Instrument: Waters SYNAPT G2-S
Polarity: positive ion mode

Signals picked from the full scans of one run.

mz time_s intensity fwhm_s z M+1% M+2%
531.523 912 2.9e2 23 - - -
542.555 913 3.3e2 12 - - -
283.088 913 2.8e2 12 - - -
637.960 914 2.4e2 9 - - -
703.529 914 2.3e2 49 - - -
340.372 915 4.0e2 25 - - -
207.031 915 3.9e2 8 - - -
667.577 915 3.6e2 8 - - -
744.546 915 2.2e2 16 - - -
520.131 916 2.8e2 51 - - -
659.467 917 2.6e2 11 - - -
253.223 917 2.6e2 20 - - -
802.236 917 2.3e2 43 - - -
446.129 917 2.3e2 32 - - -
346.126 918 3.9e2 12 - - -
593.435 918 3.2e2 6 - - -
334.133 918 3.0e2 23 - - -
692.584 918 3.0e2 10 - - -
707.117 919 4.4e2 32 - - -
275.098 919 3.9e2 17 - - -
209.162 919 2.5e2 8 - - -
512.407 919 2.3e2 19 - - -
800.242 921 3.9e2 14 - - -
403.101 921 3.6e2 8 - - -
556.437 921 2.8e2 9 - - -
707.128 921 2.7e2 13 - - -
304.081 921 2.2e2 9 - - -
209.009 922 3.0e2 62 - - -
354.279 922 2.9e2 23 - - -
838.231 922 2.5e2 41 - - -
177.110 922 2.4e2 10 - - -
522.589 923 5.6e2 32 - - -
707.578 923 4.0e2 10 - - -
373.182 923 3.3e2 48 - - -
163.073 923 2.6e2 7 - - -
764.202 924 4.2e2 9 - - -
312.151 924 4.1e2 23 - - -
542.559 924 4.0e2 10 1 45 -
505.099 924 3.6e2 12 - - -
310.163 924 2.7e2 19 - - -
